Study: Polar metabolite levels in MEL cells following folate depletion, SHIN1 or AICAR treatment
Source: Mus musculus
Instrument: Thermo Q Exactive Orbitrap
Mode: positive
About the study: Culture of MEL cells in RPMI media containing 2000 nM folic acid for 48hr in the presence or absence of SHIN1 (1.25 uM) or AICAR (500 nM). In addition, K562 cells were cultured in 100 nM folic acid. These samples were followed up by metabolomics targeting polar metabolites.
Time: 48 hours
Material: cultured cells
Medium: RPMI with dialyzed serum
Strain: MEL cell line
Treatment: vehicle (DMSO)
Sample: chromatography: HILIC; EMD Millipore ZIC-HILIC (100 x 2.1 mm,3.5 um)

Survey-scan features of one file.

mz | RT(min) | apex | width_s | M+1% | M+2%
259.103 | 5.64 | 6.1e5 | 13 | - | -
144.982 | 5.66 | 7.5e5 | 94 | - | -
291.119 | 5.66 | 4.1e5 | 22 | - | -
249.072 | 5.66 | 3.7e5 | 52 | - | -
172.061 | 5.66 | 3.5e5 | 56 | - | -
788.614 | 5.66 | 2.9e5 | 39 | - | -
154.061 | 5.66 | 2.8e5 | 14 | - | -
240.142 | 5.66 | 2.5e5 | 100 | - | -
290.135 | 5.66 | 2.2e5 | 29 | - | -
128.107 | 5.69 | 5.4e5 | 105 | - | -
231.117 | 5.69 | 3.3e5 | 14 | - | -
214.069 | 5.71 | 6.8e5 | 14 | - | -
235.093 | 5.71 | 3.1e5 | 26 | - | -
236.077 | 5.71 | 2.6e5 | 51 | - | -
199.181 | 5.73 | 1.6e6 | 19 | 12 | -
171.124 | 5.73 | 1.5e6 | 16 | - | -
228.196 | 5.73 | 1.1e6 | 208 | - | -
280.103 | 5.73 | 9.7e5 | 53 | - | -
281.135 | 5.73 | 8.8e5 | 47 | - | -
408.114 | 5.73 | 5.9e5 | 32 | - | -
289.103 | 5.73 | 5.9e5 | 19 | - | -
146.045 | 5.73 | 5.5e5 | 16 | - | -
211.072 | 5.73 | 5.2e5 | 29 | - | -
260.124 | 5.73 | 4.7e5 | 30 | - | -
288.119 | 5.73 | 3.4e5 | 42 | - | -
76.076 | 5.73 | 3.1e5 | 16 | - | -
256.093 | 5.73 | 2.9e5 | 25 | - | -
115.123 | 5.73 | 2.7e5 | 53 | - | -
188.092 | 5.73 | 2.4e5 | 23 | - | -
174.076 | 5.73 | 2.4e5 | 45 | - | -
286.140 | 5.73 | 2.3e5 | 27 | - | -
244.191 | 5.73 | 2.2e5 | 49 | - | -
204.123 | 5.76 | 2.0e6 | 19 | 9 | -
338.342 | 5.76 | 1.9e6 | 102 | 23 | -
275.124 | 5.76 | 1.1e6 | 49 | 14 | -
190.071 | 5.76 | 8.2e5 | 19 | - | -
232.082 | 5.76 | 7.9e5 | 61 | - | -
276.196 | 5.76 | 7.0e5 | 53 | 21 | -
186.040 | 5.76 | 5.0e5 | 84 | - | -
226.180 | 5.76 | 4.8e5 | 101 | - | -
216.098 | 5.76 | 4.8e5 | 29 | - | -
114.055 | 5.76 | 4.8e5 | 84 | - | -
189.051 | 5.76 | 3.4e5 | 26 | - | -
229.043 | 5.78 | 2.3e5 | 25 | - | -
185.165 | 5.81 | 1.1e6 | 20 | - | -
103.050 | 5.81 | 7.6e5 | 16 | - | -
197.045 | 5.81 | 2.3e5 | 17 | - | -
217.119 | 5.83 | 9.0e5 | 17 | - | -
172.072 | 5.83 | 8.9e5 | 16 | - | -
112.051 | 5.83 | 8.0e5 | 14 | - | -
252.087 | 5.83 | 2.4e5 | 17 | - | -
186.076 | 5.86 | 2.1e6 | 23 | - | -
214.072 | 5.86 | 3.9e5 | 13 | - | -
168.066 | 5.86 | 2.6e5 | 22 | - | -
164.080 | 5.86 | 2.4e5 | 22 | - | -
234.117 | 5.86 | 2.3e5 | 25 | - | -
279.159 | 5.88 | 5.5e5 | 100 | - | -
320.109 | 5.88 | 2.8e5 | 16 | - | -
116.071 | 5.90 | 1.4e6 | 26 | - | -
205.082 | 5.90 | 7.0e5 | 33 | - | -
203.067 | 5.90 | 6.1e5 | 19 | - | -
95.061 | 5.90 | 2.8e5 | 7 | - | -
132.096 | 5.90 | 2.3e5 | 14 | - | -
190.083 | 5.93 | 1.1e6 | 19 | - | -
127.062 | 5.93 | 8.7e5 | 16 | - | -
334.125 | 5.93 | 7.8e5 | 14 | 14 | -
216.114 | 5.93 | 5.4e5 | 19 | - | -
367.087 | 5.93 | 5.3e5 | 11 | 6 | -
377.251 | 5.93 | 3.4e5 | 22 | - | -
127.073 | 5.93 | 3.3e5 | 14 | - | -
127.087 | 5.93 | 2.2e5 | 22 | - | -
145.050 | 5.95 | 1.0e6 | 26 | - | -
158.045 | 5.95 | 6.0e5 | 30 | - | -
211.012 | 5.95 | 4.1e5 | 14 | - | -
334.161 | 5.98 | 3.8e5 | 14 | - | -
132.097 | 5.98 | 2.8e5 | 10 | - | -
296.124 | 5.98 | 2.3e5 | 26 | - | -
106.086 | 5.98 | 2.2e5 | 19 | - | -
314.099 | 5.98 | 4.1e5 | 3 | - | -
370.234 | 6.00 | 6.9e5 | 23 | - | -
261.108 | 6.00 | 6.3e5 | 35 | 13 | -
201.095 | 6.00 | 5.1e5 | 16 | - | -
157.109 | 6.00 | 4.8e5 | 17 | - | -
168.090 | 6.00 | 3.7e5 | 27 | - | -
184.025 | 6.05 | 3.5e5 | 65 | - | -
260.096 | 6.05 | 3.1e5 | 38 | - | -
87.100 | 6.07 | 7.0e5 | 20 | - | -
269.088 | 6.07 | 4.2e5 | 17 | 15 | -
263.076 | 6.08 | 1.6e6 | 25 | - | -
172.108 | 6.10 | 9.2e5 | 27 | - | -
227.103 | 6.10 | 7.6e5 | 19 | - | -
308.117 | 6.10 | 6.0e5 | 26 | 20 | -
245.066 | 6.10 | 5.2e5 | 30 | - | -
132.108 | 6.10 | 2.9e5 | 9 | - | -
139.125 | 6.10 | 2.7e5 | 7 | - | -
214.071 | 6.10 | 2.2e5 | 6 | - | -
150.076 | 6.10 | 2.2e5 | 12 | - | -
329.096 | 6.10 | 2.6e5 | 31 | - | -
157.061 | 6.12 | 1.4e6 | 19 | - | -
137.046 | 6.12 | 1.1e6 | 19 | - | -
245.113 | 6.12 | 8.2e5 | 20 | - | -
314.098 | 6.12 | 7.1e5 | 3 | - | -
249.108 | 6.12 | 5.7e5 | 40 | - | -
278.106 | 6.12 | 4.0e5 | 17 | - | -
188.056 | 6.12 | 3.8e5 | 19 | - | -
170.045 | 6.12 | 3.2e5 | 27 | - | -
145.061 | 6.12 | 3.1e5 | 23 | - | -
95.060 | 6.12 | 3.1e5 | 42 | - | -
252.072 | 6.12 | 2.9e5 | 40 | - | -
302.098 | 6.12 | 2.7e5 | 4 | - | -
240.072 | 6.12 | 2.3e5 | 13 | - | -
176.092 | 6.14 | 9.1e5 | 19 | - | -
291.071 | 6.14 | 2.8e5 | 23 | - | -
210.061 | 6.17 | 4.1e5 | 17 | - | -
132.085 | 6.17 | 2.3e5 | 16 | - | -
178.071 | 6.19 | 2.6e5 | 32 | - | -
276.119 | 6.20 | 4.0e5 | 33 | - | -
207.061 | 6.22 | 6.7e5 | 32 | - | -
194.085 | 6.22 | 5.8e5 | 104 | - | -
123.041 | 6.22 | 4.6e5 | 100 | - | -
218.114 | 6.22 | 2.9e5 | 19 | - | -
214.071 | 6.22 | 2.2e5 | 12 | - | -
358.198 | 6.22 | 4.3e5 | 43 | 22 | -
282.120 | 6.24 | 1.5e6 | 16 | - | -
303.130 | 6.24 | 5.6e5 | 13 | 15 | -
331.114 | 6.24 | 3.7e5 | 16 | - | -
102.128 | 6.24 | 3.2e5 | 12 | - | -
118.123 | 6.24 | 3.1e5 | 12 | - | -
310.124 | 6.24 | 2.6e5 | 13 | - | -
274.103 | 6.24 | 2.4e5 | 16 | - | -
201.135 | 6.29 | 1.2e6 | 16 | - | -
90.092 | 6.29 | 9.2e5 | 12 | - | -
203.086 | 6.29 | 2.8e5 | 11 | - | -
158.093 | 6.29 | 2.3e5 | 32 | - | -
188.071 | 6.31 | 5.7e5 | 20 | - | -
155.069 | 6.31 | 3.8e5 | 24 | - | -
203.121 | 6.31 | 2.5e5 | 9 | - | -
137.071 | 6.36 | 5.4e5 | 22 | - | -
143.101 | 6.36 | 4.9e5 | 22 | - | -
167.082 | 6.36 | 4.6e5 | 40 | - | -
331.152 | 6.36 | 4.5e5 | 26 | 15 | -
228.103 | 6.36 | 2.9e5 | 17 | - | -
207.077 | 6.36 | 2.8e5 | 16 | - | -
109.063 | 6.36 | 2.8e5 | 24 | - | -
138.049 | 6.38 | 2.0e6 | 23 | - | -
204.100 | 6.38 | 1.9e6 | 16 | - | -
229.099 | 6.38 | 1.7e6 | 16 | - | -
121.069 | 6.38 | 1.6e6 | 36 | - | -
90.055 | 6.38 | 1.5e6 | 32 | - | -
281.080 | 6.38 | 7.7e5 | 17 | - | -
306.080 | 6.38 | 5.6e5 | 16 | - | -
172.072 | 6.38 | 5.4e5 | 16 | - | -
113.108 | 6.38 | 5.3e5 | 13 | - | -
107.061 | 6.38 | 4.1e5 | 24 | - | -
403.116 | 6.38 | 2.5e5 | 12 | 9 | -
211.089 | 6.38 | 2.4e5 | 14 | - | -
72.045 | 6.41 | 7.1e5 | 39 | - | -
133.032 | 6.41 | 3.7e5 | 23 | - | -
158.068 | 6.41 | 3.6e5 | 24 | - | -
169.134 | 6.41 | 2.4e5 | 184 | - | -
205.107 | 6.43 | 1.9e6 | 16 | - | -
307.077 | 6.43 | 1.8e6 | 16 | 9 | 4
84.045 | 6.43 | 1.1e6 | 52 | - | -
301.120 | 6.43 | 6.8e5 | 15 | 14 | -
253.080 | 6.43 | 6.1e5 | 40 | - | -
120.061 | 6.43 | 2.2e5 | 9 | - | -
74.060 | 6.48 | 5.3e5 | 39 | - | -
203.119 | 6.48 | 3.9e5 | 4 | - | -
330.147 | 6.48 | 3.8e5 | 12 | - | -
213.087 | 6.50 | 8.3e5 | 43 | - | -
342.159 | 6.50 | 3.5e5 | 16 | - | -
203.094 | 6.53 | 8.3e5 | 9 | - | -
138.055 | 6.53 | 8.0e5 | 23 | - | -
317.098 | 6.53 | 7.0e5 | 17 | - | -
126.055 | 6.53 | 4.2e5 | 28 | - | -
102.059 | 6.53 | 3.0e5 | 14 | - | -
122.070 | 6.53 | 2.6e5 | 33 | - | -
286.140 | 6.58 | 5.4e5 | 3 | - | -
260.053 | 6.58 | 4.6e5 | 18 | - | -
270.120 | 6.60 | 3.6e5 | 17 | - | -
129.066 | 6.62 | 1.9e6 | 14 | 7 | -
185.056 | 6.62 | 1.2e6 | 36 | - | -
326.071 | 6.62 | 4.7e5 | 19 | - | -
160.074 | 6.62 | 4.0e5 | 13 | - | -
263.050 | 6.62 | 3.2e5 | 13 | - | -
263.124 | 6.62 | 3.0e5 | 17 | - | -
112.051 | 6.62 | 2.7e5 | 19 | - | -
190.071 | 6.62 | 2.2e5 | 41 | - | -
214.083 | 6.65 | 1.8e6 | 16 | - | -
236.064 | 6.65 | 1.4e6 | 17 | 9 | -
196.072 | 6.65 | 4.9e5 | 17 | - | -
167.045 | 6.65 | 3.3e5 | 14 | - | -
168.066 | 6.65 | 2.4e5 | 23 | - | -
218.103 | 6.70 | 2.5e5 | 36 | - | -
224.113 | 6.72 | 1.5e6 | 17 | - | -
214.091 | 6.72 | 9.0e5 | 101 | 9 | -
158.154 | 6.72 | 7.6e5 | 32 | - | -
206.103 | 6.72 | 3.7e5 | 28 | - | -
161.092 | 6.75 | 1.0e6 | 29 | 9 | -
177.087 | 6.75 | 9.1e5 | 16 | - | -
232.108 | 6.75 | 5.1e5 | 17 | - | -
246.095 | 6.75 | 4.2e5 | 13 | - | -
412.109 | 6.75 | 2.5e5 | 29 | - | -
247.129 | 6.77 | 8.6e5 | 16 | - | -
152.057 | 6.77 | 6.5e5 | 15 | - | -
209.004 | 6.77 | 2.6e5 | 39 | - | -
221.077 | 6.77 | 2.5e5 | 18 | - | -
305.135 | 6.84 | 7.8e5 | 27 | - | -
318.130 | 6.84 | 5.4e5 | 19 | - | -
180.051 | 6.84 | 5.0e5 | 13 | - | -
324.140 | 6.84 | 3.6e5 | 12 | 15 | -
227.064 | 6.84 | 3.4e5 | 16 | - | -
205.082 | 6.87 | 1.1e6 | 18 | - | -
201.051 | 6.87 | 9.0e5 | 48 | - | -
191.103 | 6.87 | 7.5e5 | 55 | - | -
131.045 | 6.87 | 3.2e5 | 13 | - | -
172.108 | 6.89 | 6.3e5 | 24 | - | -
337.077 | 6.89 | 2.7e5 | 36 | - | -
164.056 | 6.92 | 5.8e5 | 18 | - | -
186.037 | 6.92 | 5.0e5 | 14 | - | -
224.064 | 6.92 | 4.9e5 | 16 | - | -
153.027 | 6.92 | 3.7e5 | 13 | - | -
202.083 | 6.94 | 8.9e5 | 16 | - | -
199.083 | 6.94 | 6.7e5 | 14 | - | -
184.072 | 6.94 | 4.3e5 | 16 | - | -
232.043 | 6.96 | 2.7e5 | 46 | - | -
213.099 | 6.99 | 1.4e6 | 102 | - | -
125.035 | 6.99 | 9.3e5 | 14 | - | -
230.186 | 6.99 | 4.6e5 | 11 | - | -
214.032 | 6.99 | 4.1e5 | 36 | - | -
198.124 | 6.99 | 4.0e5 | 25 | - | -
276.119 | 6.99 | 3.9e5 | 14 | 4 | -
150.076 | 6.99 | 2.4e5 | 22 | - | -
329.096 | 6.99 | 1.7e6 | 23 | 13 | 1
240.109 | 7.01 | 1.7e6 | 20 | 10 | -
234.077 | 7.01 | 9.6e5 | 39 | - | -
367.086 | 7.01 | 8.6e5 | 10 | 12 | 2
211.012 | 7.01 | 8.1e5 | 17 | - | -
190.083 | 7.01 | 6.9e5 | 17 | - | -
129.102 | 7.01 | 4.9e5 | 18 | - | -
262.092 | 7.01 | 4.6e5 | 29 | 10 | -
345.070 | 7.01 | 2.3e5 | 22 | - | -
283.213 | 7.05 | 3.5e5 | 11 | 17 | -
118.050 | 7.09 | 1.5e6 | 15 | - | -
136.061 | 7.09 | 1.4e6 | 11 | - | -
240.034 | 7.09 | 6.6e5 | 15 | - | -
158.043 | 7.09 | 5.0e5 | 12 | - | -
124.025 | 7.09 | 5.0e5 | 40 | - | -
142.035 | 7.09 | 4.3e5 | 32 | - | -
296.149 | 7.09 | 3.0e5 | 12 | - | -
128.954 | 7.09 | 2.6e5 | 35 | - | -
77.091 | 7.13 | 1.4e6 | 9 | - | -
124.087 | 7.13 | 5.6e5 | 18 | - | -
168.077 | 7.13 | 3.8e5 | 12 | - | -
271.128 | 7.13 | 3.4e5 | 13 | - | -
214.635 | 7.13 | 2.5e5 | 14 | - | -
168.069 | 7.17 | 1.5e6 | 27 | 6 | -
144.066 | 7.17 | 1.0e6 | 23 | - | -
260.124 | 7.17 | 6.4e5 | 20 | - | -
231.145 | 7.17 | 5.7e5 | 16 | - | -
194.118 | 7.17 | 4.1e5 | 103 | - | -
129.139 | 7.17 | 3.8e5 | 26 | - | -
245.234 | 7.17 | 3.1e5 | 18 | - | -
361.124 | 7.17 | 2.9e5 | 15 | 5 | -
206.078 | 7.17 | 2.7e5 | 33 | - | -
198.088 | 7.17 | 2.6e5 | 12 | - | -
158.165 | 7.17 | 2.4e5 | 46 | - | -
181.029 | 7.21 | 9.2e5 | 36 | - | -
140.002 | 7.21 | 5.9e5 | 32 | - | -
103.039 | 7.21 | 2.3e5 | 18 | - | -
284.077 | 7.25 | 2.0e6 | 7 | - | -
331.064 | 7.25 | 1.7e6 | 8 | 16 | -
239.106 | 7.25 | 1.3e6 | 11 | - | -
291.071 | 7.25 | 5.1e5 | 13 | - | -
354.170 | 7.25 | 4.3e5 | 10 | - | -
116.037 | 7.25 | 3.7e5 | 9 | - | -
183.029 | 7.25 | 3.6e5 | 14 | - | -
371.193 | 7.25 | 3.3e5 | 8 | - | -
275.124 | 7.25 | 3.1e5 | 13 | 15 | -
227.103 | 7.25 | 2.7e5 | 14 | - | -
241.080 | 7.25 | 2.6e5 | 9 | - | -
446.134 | 7.25 | 2.3e5 | 6 | - | -
309.049 | 7.25 | 2.2e5 | 7 | - | -
261.072 | 7.26 | 1.8e6 | 20 | 10 | -
310.113 | 7.26 | 1.2e6 | 8 | 15 | 16
293.075 | 7.26 | 8.6e5 | 8 | - | -
276.072 | 7.26 | 2.3e5 | 18 | - | -
211.022 | 7.28 | 2.0e6 | 9 | - | -
143.034 | 7.28 | 2.0e6 | 11 | - | -
214.083 | 7.28 | 1.8e6 | 11 | - | -
242.114 | 7.28 | 1.5e6 | 11 | - | -
187.108 | 7.28 | 1.5e6 | 11 | - | -
193.083 | 7.28 | 1.5e6 | 7 | - | -
289.103 | 7.28 | 1.4e6 | 7 | 15 | -
139.050 | 7.28 | 1.4e6 | 11 | - | -
319.114 | 7.28 | 1.3e6 | 7 | 13 | -
352.124 | 7.28 | 1.1e6 | 7 | - | -
252.072 | 7.28 | 9.6e5 | 7 | - | -
234.061 | 7.28 | 9.1e5 | 11 | - | -
283.133 | 7.28 | 8.0e5 | 23 | 21 | -
305.098 | 7.28 | 7.3e5 | 10 | 15 | -
123.097 | 7.28 | 7.3e5 | 14 | - | -
266.087 | 7.28 | 6.8e5 | 9 | - | -
333.093 | 7.28 | 6.8e5 | 10 | 6 | -
170.093 | 7.28 | 6.6e5 | 11 | - | -
304.151 | 7.28 | 6.3e5 | 7 | - | -
367.135 | 7.28 | 5.9e5 | 9 | - | -
222.061 | 7.28 | 5.8e5 | 7 | - | -
245.077 | 7.28 | 5.8e5 | 11 | - | -
213.087 | 7.28 | 5.6e5 | 18 | - | -
215.066 | 7.28 | 5.6e5 | 16 | - | -
233.077 | 7.28 | 5.4e5 | 11 | - | -
243.098 | 7.28 | 5.4e5 | 14 | - | -
134.045 | 7.28 | 5.3e5 | 11 | - | -
188.056 | 7.28 | 5.3e5 | 11 | - | -
109.040 | 7.28 | 5.0e5 | 9 | - | -
219.061 | 7.28 | 5.0e5 | 11 | - | -
268.103 | 7.28 | 5.0e5 | 30 | - | -
259.093 | 7.28 | 4.9e5 | 24 | - | -
346.077 | 7.28 | 4.9e5 | 9 | - | -
324.093 | 7.28 | 4.8e5 | 11 | - | -
261.145 | 7.28 | 4.5e5 | 6 | - | -
277.103 | 7.28 | 4.4e5 | 8 | - | -
296.098 | 7.28 | 4.2e5 | 8 | - | -
315.082 | 7.28 | 4.2e5 | 9 | 21 | -
359.059 | 7.28 | 4.1e5 | 6 | - | -
298.113 | 7.28 | 4.0e5 | 8 | - | -
374.106 | 7.28 | 3.9e5 | 6 | - | -
335.108 | 7.28 | 3.9e5 | 10 | 6 | -
274.054 | 7.28 | 3.8e5 | 5 | - | -
353.119 | 7.28 | 3.8e5 | 6 | - | -
320.145 | 7.28 | 3.6e5 | 9 | - | -
142.050 | 7.28 | 3.5e5 | 7 | - | -
214.071 | 7.28 | 3.5e5 | 18 | - | -
362.072 | 7.28 | 3.4e5 | 7 | - | -
113.035 | 7.28 | 3.4e5 | 9 | - | -
428.140 | 7.28 | 3.2e5 | 8 | - | -
411.125 | 7.28 | 3.0e5 | 7 | - | -
301.103 | 7.28 | 3.0e5 | 11 | - | -
263.104 | 7.28 | 2.8e5 | 6 | - | -
316.103 | 7.28 | 2.8e5 | 8 | - | -
290.087 | 7.28 | 2.8e5 | 10 | - | -
176.038 | 7.28 | 2.8e5 | 9 | - | -
375.103 | 7.28 | 2.7e5 | 10 | - | -
333.129 | 7.28 | 2.7e5 | 8 | - | -
259.056 | 7.28 | 2.6e5 | 9 | - | -
363.104 | 7.28 | 2.5e5 | 8 | - | -
308.098 | 7.28 | 2.5e5 | 14 | - | -
332.109 | 7.28 | 2.4e5 | 9 | - | -
375.056 | 7.28 | 2.4e5 | 5 | - | -
337.077 | 7.28 | 2.4e5 | 7 | - | -
367.198 | 7.28 | 2.4e5 | 6 | - | -
396.114 | 7.28 | 2.3e5 | 6 | - | -
307.077 | 7.28 | 2.3e5 | 8 | - | -
331.114 | 7.28 | 2.3e5 | 10 | - | -
270.109 | 7.28 | 2.3e5 | 8 | - | -
424.145 | 7.30 | 8.6e5 | 9 | 14 | -
287.088 | 7.30 | 8.3e5 | 9 | - | -
297.093 | 7.30 | 6.8e5 | 6 | - | -
301.128 | 7.30 | 5.4e5 | 6 | - | -
291.082 | 7.30 | 4.0e5 | 13 | - | -
338.108 | 7.30 | 3.2e5 | 7 | - | -
318.082 | 7.30 | 3.0e5 | 9 | - | -
467.188 | 7.30 | 2.8e5 | 7 | - | -
344.060 | 7.30 | 2.7e5 | 10 | 13 | 62
262.056 | 7.30 | 2.6e5 | 13 | - | -
334.113 | 7.30 | 2.5e5 | 8 | - | -
345.045 | 7.30 | 2.3e5 | 5 | - | -
244.094 | 7.32 | 1.4e6 | 11 | - | -
205.082 | 7.32 | 1.4e6 | 11 | - | -
171.040 | 7.32 | 1.1e6 | 14 | - | -
194.049 | 7.32 | 1.1e6 | 14 | - | -
111.019 | 7.32 | 1.1e6 | 9 | - | -
117.018 | 7.32 | 9.7e5 | 11 | - | -
294.082 | 7.32 | 8.0e5 | 11 | 4 | -
158.045 | 7.32 | 8.0e5 | 14 | - | -
172.024 | 7.32 | 6.6e5 | 11 | - | -
202.035 | 7.32 | 6.3e5 | 9 | - | -
208.082 | 7.32 | 5.7e5 | 11 | - | -
206.066 | 7.32 | 5.3e5 | 11 | - | -
220.045 | 7.32 | 4.7e5 | 14 | - | -
286.103 | 7.32 | 4.5e5 | 9 | - | -
221.077 | 7.32 | 4.5e5 | 16 | - | -
224.113 | 7.32 | 4.3e5 | 9 | - | -
376.135 | 7.32 | 4.2e5 | 10 | 7 | -
132.029 | 7.32 | 4.0e5 | 11 | - | -
257.077 | 7.32 | 4.0e5 | 11 | - | -
282.083 | 7.32 | 3.8e5 | 8 | - | -
205.064 | 7.32 | 3.7e5 | 11 | - | -
273.072 | 7.32 | 3.6e5 | 9 | - | -
424.109 | 7.32 | 3.4e5 | 8 | - | -
264.072 | 7.32 | 3.2e5 | 7 | - | -
299.111 | 7.32 | 2.8e5 | 8 | - | -
289.067 | 7.32 | 2.5e5 | 7 | - | -
374.120 | 7.32 | 2.5e5 | 11 | - | -
215.991 | 7.32 | 2.3e5 | 9 | - | -
306.082 | 7.36 | 2.1e6 | 9 | 16 | -
293.098 | 7.36 | 1.5e6 | 10 | - | -
116.037 | 7.36 | 1.1e6 | 9 | - | -
421.146 | 7.36 | 8.6e5 | 8 | 14 | -
